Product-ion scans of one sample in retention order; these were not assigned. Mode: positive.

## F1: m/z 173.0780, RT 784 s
173.077,1.000 171.092,0.040 150.978,0.042 135.110,0.080

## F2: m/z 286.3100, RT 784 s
286.310,1.000 284.325,0.047 284.291,0.063 271.270,0.062 268.298,0.072
243.240,0.034 239.151,0.136 218.916,0.054 217.097,0.052 215.887,0.047
158.963,0.088 150.932,0.070 129.094,0.076 125.094,0.061 107.086,0.087
97.064,0.067

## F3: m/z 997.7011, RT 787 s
997.700,1.000 994.878,0.152 904.649,0.133 796.599,0.133 725.553,0.216
666.485,0.140 552.831,0.142 542.498,0.130 509.593,0.172 508.260,0.147
485.928,0.145 464.905,0.133 404.912,0.142 312.883,0.147 226.954,0.152
216.924,0.145 214.947,0.147 134.999,0.150

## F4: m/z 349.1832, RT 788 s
349.183,1.000 347.320,0.042 334.165,0.034 332.109,0.037 331.206,0.063
307.251,0.047 303.148,0.060 281.908,0.062 264.272,0.051 242.847,0.034
211.040,0.043 184.073,0.226 91.050,0.051

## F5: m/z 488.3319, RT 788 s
488.329,1.000 486.339,0.072 485.372,0.140 485.339,0.116 448.404,0.069
417.288,0.089 353.093,0.068 336.932,0.069 308.956,0.076 291.981,0.087
284.910,0.083 282.901,0.072 226.949,0.125 217.076,0.067 216.925,0.130
158.963,0.071 148.939,0.072 107.970,0.083

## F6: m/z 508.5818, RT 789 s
508.580,1.000 505.455,0.030 492.568,0.037 490.510,0.030 470.340,0.034
424.806,0.035 371.836,0.031 302.937,0.029 282.322,0.040 275.152,0.033
270.307,0.033 265.973,0.029 257.307,0.029 256.297,0.038 241.267,0.037
175.146,0.029 158.961,0.033 119.058,0.035

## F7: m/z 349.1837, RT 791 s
349.183,1.000 347.192,0.034 347.149,0.033 333.310,0.032 312.319,0.043
309.204,0.039 302.289,0.020 264.266,0.031 256.254,0.032 242.856,0.032
216.920,0.045 189.918,0.034 185.883,0.029 184.071,0.118 124.996,0.037

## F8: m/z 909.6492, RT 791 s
909.651,1.000 844.807,0.090 760.489,0.080 650.812,0.078 634.857,0.108
606.541,0.074 558.902,0.073 513.369,0.066 448.871,0.070 430.927,0.088
390.304,0.068 369.085,0.069 336.921,0.063 200.952,0.105 163.046,0.069
158.965,0.063 150.124,0.065 116.050,0.078

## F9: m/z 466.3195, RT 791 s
466.318,1.000 464.424,0.078 464.248,0.076 454.310,0.085 429.367,0.079
399.356,0.085 328.897,0.082 314.995,0.091 312.840,0.066 270.984,0.127
270.310,0.081 227.959,0.070 210.116,0.103 201.124,0.072 186.054,0.066
173.087,0.081 135.117,0.100 132.988,0.076

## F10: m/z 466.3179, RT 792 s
466.314,1.000 463.763,0.156 463.352,0.186 435.288,0.208 423.330,0.173
349.846,0.163 329.235,0.173 271.984,0.160 270.970,0.215 252.088,0.238
242.852,0.153 242.279,0.156 228.982,0.199 200.954,0.182 190.918,0.160
178.129,0.156 158.973,0.270 135.003,0.280

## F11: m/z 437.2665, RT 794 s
437.265,1.000 434.470,0.067 397.250,0.096 395.311,0.079 394.296,0.081
393.292,0.113 371.148,0.065 258.985,0.063 254.873,0.063 253.886,0.075
240.081,0.067 185.883,0.090 184.072,0.108 184.035,0.070 178.050,0.070
174.002,0.074 155.993,0.070 149.023,0.120

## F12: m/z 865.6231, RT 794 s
865.624,1.000 862.677,0.120 725.551,0.098 682.598,0.102 543.519,0.102
497.305,0.150 496.298,0.296 495.299,0.913 394.300,0.178 393.294,0.448
329.238,0.122 327.190,0.104 319.222,0.093 270.970,0.104 226.955,0.124
158.962,0.096 150.123,0.200 140.028,0.098

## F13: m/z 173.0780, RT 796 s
173.078,1.000 160.107,0.105 159.086,0.110 135.103,0.099 134.101,0.078
129.921,0.086 128.986,0.087

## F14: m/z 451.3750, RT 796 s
451.376,1.000 449.398,0.054 449.293,0.092 449.263,0.101 449.217,0.094
448.344,0.057 435.359,0.057 413.265,0.239 387.235,0.049 381.296,0.176
285.803,0.061 282.281,0.087 256.952,0.082 229.084,0.094 227.965,0.084
189.009,0.068 148.022,0.098 132.986,0.071

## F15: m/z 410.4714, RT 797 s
410.466,1.000 371.159,0.106 368.355,0.102 328.766,0.108 319.297,0.085
301.138,0.079 270.068,0.079 264.264,0.098 226.770,0.126 217.096,0.092
216.934,0.117 216.915,0.072 208.886,0.085 205.072,0.106 184.070,0.091
158.196,0.113 150.087,0.115 109.100,0.132

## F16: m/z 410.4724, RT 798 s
410.469,1.000 408.407,0.092 392.296,0.047 366.323,0.067 325.314,0.056
321.752,0.073 301.141,0.083 296.898,0.095 282.948,0.058 265.265,0.059
264.270,0.067 227.223,0.083 217.924,0.056 214.247,0.062 189.055,0.095
184.072,0.080 124.121,0.047 121.100,0.067

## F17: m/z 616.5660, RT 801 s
616.566,1.000 614.570,0.196 614.419,0.135 578.280,0.142 577.275,0.147
560.509,0.314 478.853,0.147 410.904,0.140 396.886,0.140 334.070,0.149
265.956,0.128 243.936,0.149 226.950,0.147 216.916,0.142 190.053,0.125
158.965,0.125 157.084,0.158 150.129,0.161

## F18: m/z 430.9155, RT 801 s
429.412,0.105 429.292,0.101 429.235,0.095 428.835,0.099 428.349,0.134
428.285,0.101 362.925,0.105 361.326,0.097 320.864,0.136 294.864,0.101
227.959,0.103 226.951,1.000 194.998,0.101 160.802,0.099 158.967,0.243
136.121,0.101 132.981,0.095 90.982,0.128

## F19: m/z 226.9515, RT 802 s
226.950,0.176 225.134,0.284 215.037,0.419 184.210,0.325 176.971,0.291
170.156,0.182 166.159,0.250 161.017,0.216 158.965,1.000 155.966,0.372
146.057,0.406 145.949,0.385 144.084,0.466 126.962,0.345 124.116,0.365
111.115,0.318 110.102,0.385 90.978,0.520

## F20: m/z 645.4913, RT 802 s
645.490,1.000 643.526,0.052 643.409,0.049 631.556,0.044 608.416,0.115
603.491,0.049 602.435,0.048 575.517,0.061 443.923,0.048 408.918,0.054
359.211,0.044 342.945,0.044 333.066,0.054 265.956,0.056 264.915,0.046
150.129,0.101 135.004,0.052 131.005,0.054

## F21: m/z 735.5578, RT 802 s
733.535,0.166 733.498,0.219 732.831,0.201 732.615,0.188 464.908,0.150
430.909,0.217 342.168,0.137 267.181,0.146 226.948,0.166 217.106,0.142
202.979,0.133 199.133,0.135 197.975,0.135 158.962,0.153 152.132,0.135
151.131,0.195 150.127,1.000 135.103,0.168

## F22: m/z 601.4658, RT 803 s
601.461,1.000 599.519,0.097 599.482,0.120 598.526,0.068 597.871,0.065
560.491,0.109 549.288,0.059 543.501,0.057 472.898,0.078 466.888,0.079
465.934,0.070 379.178,0.065 362.926,0.107 326.891,0.054 200.950,0.054
174.956,0.054 158.960,0.111 129.987,0.062

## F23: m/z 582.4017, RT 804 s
582.403,1.000 539.518,0.571 538.513,0.646 515.006,0.145 513.946,0.161
448.946,0.188 447.889,0.140 375.953,0.142 311.005,0.173 301.301,0.193
300.289,0.603 283.280,0.140 282.277,0.911 272.204,0.219 254.251,0.145
243.940,0.181 239.243,0.171 226.953,0.200

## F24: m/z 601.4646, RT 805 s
601.463,1.000 599.488,0.148 563.404,0.097 562.521,0.085 531.184,0.100
466.919,0.087 397.802,0.083 394.887,0.233 336.934,0.135 319.265,0.085
308.113,0.085 302.933,0.125 297.917,0.083 297.296,0.089 282.305,0.135
226.952,0.104 200.960,0.110 135.002,0.125

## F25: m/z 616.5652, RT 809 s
616.562,1.000 614.567,0.071 613.945,0.056 587.614,0.051 574.536,0.050
560.518,0.076 513.030,0.046 500.869,0.053 315.051,0.056 311.219,0.052
310.304,0.056 275.895,0.046 258.908,0.045 216.920,0.068 172.112,0.054
150.125,0.076 136.110,0.101 134.115,0.044

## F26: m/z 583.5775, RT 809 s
581.483,0.117 580.474,0.113 542.437,0.121 541.519,0.130 538.520,0.253
379.925,0.136 373.233,0.105 310.314,0.109 301.294,0.121 300.289,0.185
283.283,0.366 282.280,1.000 270.975,0.113 243.945,0.119 216.924,0.115
176.992,0.111 150.126,0.117 135.006,0.117

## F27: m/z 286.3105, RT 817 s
286.309,1.000 284.329,0.089 284.295,0.094 283.114,0.050 269.260,0.091
246.147,0.062 239.154,0.083 218.921,0.071 217.096,0.066 177.978,0.069
136.007,0.096 117.957,0.080

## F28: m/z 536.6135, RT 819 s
536.611,1.000 534.556,0.160 534.506,0.128 534.467,0.115 493.541,0.095
492.543,0.097 466.297,0.094 352.800,0.106 330.011,0.110 300.276,0.295
284.288,0.180 283.281,0.115 282.277,0.291 272.254,0.103 256.263,0.110
254.242,0.095 133.100,0.101 129.984,0.104

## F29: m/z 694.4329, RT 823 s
694.430,0.393 560.503,0.115 430.918,0.074 427.137,0.100 426.140,0.113
425.144,0.267 424.139,1.000 422.880,0.139 420.880,0.142 398.151,0.102
397.159,0.074 397.133,0.093 396.140,0.109 352.887,0.070 285.833,0.065
259.122,0.067 226.957,0.131 150.127,0.109

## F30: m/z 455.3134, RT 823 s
455.309,1.000 453.533,0.064 453.341,0.072 452.479,0.078 452.347,0.097
396.013,0.081 388.838,0.075 324.288,0.069 319.204,0.065 298.931,0.073
259.921,0.070 252.882,0.088 233.917,0.061 227.955,0.075 218.923,0.081
217.921,0.094 216.923,0.085 200.950,0.086

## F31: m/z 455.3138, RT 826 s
455.312,1.000 453.514,0.059 453.281,0.082 452.554,0.065 452.338,0.050
432.866,0.048 386.984,0.070 329.162,0.075 323.056,0.060 322.837,0.074
315.170,0.080 252.967,0.063 252.862,0.050 252.015,0.063 234.998,0.075
216.920,0.058 158.967,0.053 135.006,0.077

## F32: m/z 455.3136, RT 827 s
455.312,1.000 453.222,0.124 452.517,0.099 452.377,0.083 425.363,0.089
417.324,0.077 388.850,0.075 386.977,0.077 320.868,0.074 315.153,0.104
270.975,0.149 262.946,0.075 261.126,0.083 217.152,0.066 173.079,0.099
167.998,0.088 158.963,0.074 123.114,0.068

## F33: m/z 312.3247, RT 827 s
312.325,1.000 310.307,0.168 310.167,0.054 296.298,0.087 277.175,0.117
242.843,0.099 226.953,0.105 158.963,0.090 150.126,0.072 134.997,0.096
129.978,0.110 110.093,0.094

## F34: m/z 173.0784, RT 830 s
173.078,1.000 171.111,0.068 160.094,0.064 159.101,0.040 158.965,0.049
158.096,0.037 156.075,0.059 135.099,0.071 120.075,0.058

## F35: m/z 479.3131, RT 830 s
479.314,1.000 476.415,0.092 441.292,0.096 344.219,0.094 317.169,0.097
312.089,0.181 284.299,0.111 275.905,0.094 270.317,0.166 266.109,0.101
256.262,0.199 240.236,0.109 226.948,0.209 217.107,0.103 209.107,0.107
172.073,0.101 149.024,0.142 144.139,0.099

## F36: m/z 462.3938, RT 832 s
462.387,0.785 460.397,0.369 459.409,0.308 424.978,0.392 423.162,0.338
421.351,0.323 379.245,0.331 368.325,0.446 340.099,0.323 325.903,0.354
278.118,0.354 265.953,0.331 242.286,0.477 226.949,1.000 200.955,0.408
158.959,0.677 135.008,0.315 129.982,0.415

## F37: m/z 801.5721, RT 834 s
801.565,1.000 799.707,0.078 696.079,0.059 675.431,0.068 625.568,0.058
430.910,0.094 429.135,0.059 390.162,0.065 374.966,0.064 326.118,0.058
282.977,0.085 270.968,0.077 226.950,0.115 217.102,0.101 200.952,0.056
150.127,0.236 136.111,0.063 129.985,0.062

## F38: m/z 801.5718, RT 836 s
801.578,1.000 799.571,0.124 798.697,0.140 532.891,0.126 528.878,0.128
506.326,0.115 505.333,0.145 498.890,0.183 365.271,0.112 259.200,0.119
227.070,0.181 226.949,0.216 216.920,0.128 200.944,0.163 165.147,0.112
150.128,0.390 136.111,0.151 123.092,0.115

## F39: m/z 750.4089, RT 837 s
750.414,0.042 748.857,0.042 748.552,0.042 747.756,0.041 746.844,0.053
713.380,0.042 712.377,0.143 711.378,0.480 710.383,0.436 709.379,1.000
694.355,0.046 693.350,0.059 655.308,0.037 333.059,0.039 227.202,0.058
226.948,0.053 150.127,0.042 135.001,0.046

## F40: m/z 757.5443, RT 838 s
757.544,1.000 755.720,0.100 713.388,0.117 712.393,0.107 688.639,0.104
619.522,0.097 507.809,0.087 469.342,0.100 311.169,0.084 310.924,0.082
262.175,0.082 256.254,0.110 247.840,0.103 243.075,0.090 210.115,0.084
189.132,0.084 150.127,0.171 145.092,0.082

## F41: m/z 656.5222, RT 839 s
654.567,0.217 590.537,0.175 589.537,0.442 588.526,1.000 586.981,0.135
564.987,0.112 522.831,0.117 452.995,0.140 384.123,0.108 379.976,0.119
318.213,0.115 305.150,0.135 243.948,0.112 200.951,0.123 151.147,0.142
150.128,0.708 123.114,0.150 109.097,0.123

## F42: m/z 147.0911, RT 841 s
147.088,0.037 136.103,0.027 135.103,1.000 134.095,0.226 133.958,0.123
132.956,0.024 131.961,0.041 131.060,0.027 123.964,0.150 122.094,0.025
121.965,0.035 121.084,0.024 120.081,0.125 118.063,0.026 107.076,0.028
105.953,0.115 104.051,0.027 103.957,0.098

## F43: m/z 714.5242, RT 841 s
714.515,0.635 712.664,0.196 712.595,0.169 711.663,0.227 679.414,0.169
592.370,0.172 588.528,0.279 548.447,0.190 508.900,0.205 438.357,0.184
399.220,0.233 267.116,0.215 205.197,0.181 200.946,0.175 177.050,0.205
150.125,1.000 135.015,0.212 131.089,0.181

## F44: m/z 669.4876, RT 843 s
669.483,1.000 667.781,0.157 667.587,0.095 667.434,0.070 666.593,0.062
530.527,0.063 505.538,0.077 470.340,0.063 462.927,0.065 428.237,0.076
244.984,0.076 227.958,0.060 226.954,0.148 173.079,0.059 158.963,0.120
150.126,0.278 134.999,0.061 107.963,0.071

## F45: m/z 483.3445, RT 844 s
483.343,1.000 481.556,0.147 481.465,0.167 481.324,0.139 481.266,0.113
480.535,0.113 480.298,0.117 349.169,0.102 313.326,0.130 310.310,0.141
282.954,0.110 256.260,0.139 241.193,0.113 194.934,0.117 162.036,0.117
161.095,0.113 136.967,0.100 135.006,0.139

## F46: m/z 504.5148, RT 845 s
504.513,1.000 502.429,0.223 501.452,0.204 501.361,0.190 437.236,0.334
331.202,0.186 320.856,0.349 310.149,0.167 294.311,0.216 280.135,0.167
270.310,0.238 267.956,0.242 256.261,0.364 233.111,0.204 216.932,0.227
155.070,0.253 151.135,0.193 132.988,0.167

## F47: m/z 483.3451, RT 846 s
483.341,1.000 481.563,0.070 481.502,0.098 481.332,0.114 480.549,0.114
480.395,0.061 480.327,0.069 464.526,0.070 451.171,0.075 412.915,0.088
381.305,0.060 371.167,0.072 291.891,0.058 240.229,0.063 227.256,0.061
226.950,0.056 171.004,0.061 116.050,0.078

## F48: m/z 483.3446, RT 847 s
483.345,1.000 481.549,0.136 481.357,0.034 480.545,0.090 480.328,0.035
465.406,0.047 457.339,0.040 442.380,0.068 438.454,0.040 437.392,0.039
348.010,0.058 331.340,0.046 329.181,0.042 317.866,0.049 282.278,0.063
275.895,0.048 211.199,0.055 211.144,0.048

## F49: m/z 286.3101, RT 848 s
286.311,1.000 284.295,0.085 284.211,0.058 272.149,0.118 268.301,0.155
239.141,0.085 233.902,0.088 218.918,0.088 217.105,0.127 140.104,0.136
133.082,0.092

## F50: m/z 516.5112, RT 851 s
516.512,1.000 514.868,0.113 514.452,0.186 514.236,0.100 451.177,0.102
430.928,0.126 430.444,0.098 383.177,0.104 366.128,0.126 336.980,0.109
312.007,0.128 309.985,0.117 244.974,0.104 244.945,0.164 242.927,0.094
226.951,0.218 163.146,0.117 158.971,0.109

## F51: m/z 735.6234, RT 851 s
735.619,1.000 733.838,0.200 733.475,0.139 732.547,0.165 728.087,0.124
588.549,0.147 563.513,0.514 430.939,0.158 331.311,0.156 270.978,0.243
226.950,0.121 210.090,0.121 205.078,0.124 158.964,0.169 151.130,0.121
150.126,0.336 136.111,0.124 135.003,0.150

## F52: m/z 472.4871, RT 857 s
472.489,1.000 470.495,0.093 470.378,0.158 470.326,0.109 336.912,0.114
271.978,0.116 270.974,0.299 268.952,0.110 266.965,0.114 265.957,0.122
263.117,0.090 202.980,0.091 201.966,0.099 200.952,0.314 198.993,0.109
158.963,0.099 136.855,0.093 135.002,0.368

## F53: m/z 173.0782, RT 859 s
173.077,1.000 159.090,0.058 158.862,0.038 156.080,0.049 148.979,0.062
146.083,0.038 135.101,0.055 118.061,0.039

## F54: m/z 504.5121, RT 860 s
504.508,1.000 502.442,0.277 502.254,0.166 501.507,0.133 459.781,0.220
457.288,0.133 438.228,0.130 437.220,0.148 374.376,0.142 305.167,0.133
297.917,0.181 269.956,0.169 256.260,0.130 248.090,0.151 200.951,0.151
186.910,0.178 173.079,0.193 127.036,0.169

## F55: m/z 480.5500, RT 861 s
480.550,1.000 479.015,0.134 478.505,0.125 477.476,0.125 465.534,0.154
440.944,0.128 393.214,0.151 298.319,0.195 257.133,0.142 254.283,0.215
245.118,0.183 228.262,0.163 226.956,0.154 217.105,0.291 216.920,0.142
197.975,0.145 162.013,0.160 107.090,0.145

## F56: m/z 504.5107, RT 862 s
504.511,1.000 501.510,0.373 501.345,0.389 437.231,0.421 437.025,0.373
388.842,0.476 320.859,0.444 308.287,0.365 261.135,0.516 252.274,0.365
232.892,0.428 232.103,0.500 227.955,0.389 216.919,0.802 200.187,0.365
174.959,0.508 133.095,0.405 108.091,0.437

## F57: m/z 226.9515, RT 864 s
225.143,0.323 225.048,0.485 223.132,0.545 211.121,0.545 208.159,0.515
197.106,0.596 185.107,0.566 184.204,1.000 182.096,0.657 167.076,0.384
159.101,0.566 158.963,0.616 142.124,0.737 139.093,0.566 128.140,0.535
111.119,0.475 97.101,0.454

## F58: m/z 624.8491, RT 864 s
623.026,0.365 622.638,0.218 622.607,0.166 622.034,1.000 583.477,0.188
581.472,0.312 561.498,0.162 540.000,0.292 490.867,0.162 475.988,0.168
420.887,0.179 417.975,0.144 352.895,0.205 351.967,0.157 341.367,0.183
331.954,0.142 216.919,0.264 122.096,0.153

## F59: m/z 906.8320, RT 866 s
903.588,0.265 841.603,0.188 770.867,0.208 711.900,0.167 702.860,0.220
625.479,0.179 599.425,0.217 530.863,0.179 472.085,0.164 398.223,0.161
294.957,0.185 271.902,0.167 226.949,1.000 217.038,0.190 200.957,0.307
158.964,0.161 151.130,0.238 150.123,0.176

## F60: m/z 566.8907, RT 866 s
565.379,0.149 564.609,0.131 564.579,0.169 564.504,0.092 528.975,0.088
520.583,0.085 433.003,0.088 430.916,0.184 399.312,0.094 362.926,0.352
298.027,0.112 295.938,0.096 294.939,0.133 280.302,0.094 268.301,0.092
226.950,1.000 158.961,0.180 129.982,0.107

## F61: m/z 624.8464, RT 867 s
623.025,0.314 622.632,0.167 622.538,0.274 622.031,1.000 585.496,0.279
540.998,0.174 539.996,0.314 478.990,0.164 475.993,0.186 420.887,0.188
363.918,0.183 352.896,0.188 311.289,0.224 264.269,0.150 226.951,0.336
217.108,0.186 216.919,0.202 158.964,0.548

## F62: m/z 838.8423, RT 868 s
835.648,0.122 702.859,0.152 701.799,0.126 642.840,0.132 634.885,0.140
566.893,0.489 498.902,0.166 475.299,0.146 430.908,0.244 406.936,0.138
362.916,0.206 297.008,0.118 265.976,0.120 226.950,1.000 158.962,0.118
150.127,0.754 146.973,0.122 136.113,0.166

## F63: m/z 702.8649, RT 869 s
633.433,0.118 570.950,0.114 566.879,0.158 564.552,0.144 563.537,0.425
498.382,0.122 431.926,0.130 430.913,0.800 362.930,0.172 309.288,0.142
295.949,0.130 265.975,0.126 226.950,1.000 216.929,0.132 172.112,0.128
158.962,0.371 150.127,0.686 135.103,0.116

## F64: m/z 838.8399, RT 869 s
836.740,0.168 836.678,0.168 835.687,0.161 834.672,0.149 776.599,0.201
749.540,0.149 702.855,0.272 634.875,0.255 566.889,0.390 430.911,0.208
310.924,0.156 226.951,1.000 158.966,0.232 151.132,0.381 150.127,0.617
146.977,0.137 135.101,0.236 115.111,0.142

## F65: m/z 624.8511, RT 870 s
623.033,0.351 622.636,0.145 622.027,1.000 558.013,0.244 540.010,0.289
476.003,0.168 455.978,0.260 436.992,0.159 420.880,0.237 414.008,0.150
413.976,0.148 404.935,0.157 352.895,0.311 226.947,0.468 216.925,0.239
182.964,0.136 158.965,0.463 150.127,0.255

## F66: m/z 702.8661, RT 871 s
566.884,0.140 564.546,0.168 563.540,0.342 499.905,0.099 498.902,0.221
430.913,0.524 362.926,0.303 309.302,0.090 303.300,0.090 294.939,0.160
243.958,0.090 226.951,0.482 216.917,0.098 184.075,0.171 158.963,0.277
151.130,0.149 150.126,1.000 116.050,0.094

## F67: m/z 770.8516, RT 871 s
768.741,0.139 702.854,0.165 631.992,0.125 567.899,0.136 566.886,0.271
499.906,0.156 498.900,0.357 430.914,0.240 362.935,0.173 311.139,0.134
227.956,0.201 226.951,1.000 200.954,0.136 173.083,0.154 165.145,0.143
158.962,0.145 150.127,0.844 135.106,0.169

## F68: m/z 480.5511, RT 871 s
480.551,1.000 443.536,0.092 442.975,0.091 440.139,0.119 438.475,0.072
436.988,0.070 398.970,0.080 379.938,0.070 355.029,0.100 327.090,0.068
269.306,0.091 254.308,0.099 223.153,0.072 218.913,0.070 216.932,0.091
185.886,0.072 158.970,0.072 150.129,0.089

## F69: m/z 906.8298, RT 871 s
903.597,0.211 840.715,0.160 838.834,0.251 776.586,0.202 770.865,0.282
703.874,0.237 702.877,0.282 652.626,0.197 634.880,0.230 566.894,0.246
430.913,0.185 388.850,0.162 362.930,0.509 336.935,0.232 294.939,0.164
272.990,0.143 226.951,1.000 150.127,0.350

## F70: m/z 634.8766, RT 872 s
631.543,0.153 609.726,0.141 595.467,0.212 566.915,0.158 559.360,0.136
499.931,0.134 498.909,0.169 492.558,0.193 431.918,0.144 430.913,0.645
378.304,0.136 362.927,1.000 294.939,0.148 231.098,0.172 226.952,0.908
172.109,0.139 158.962,0.445 150.125,0.221

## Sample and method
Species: Streptococcus mitis
Acquired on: maXis
Preparation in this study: Biofilm ethyl acetate extraction, then acetonitrile/methanol; UHPLC Kinetex C18 with maXis qTOF, positive ESI, m/z 100-2000, data-dependent MS/MS.
Material: biofilm extract
Title: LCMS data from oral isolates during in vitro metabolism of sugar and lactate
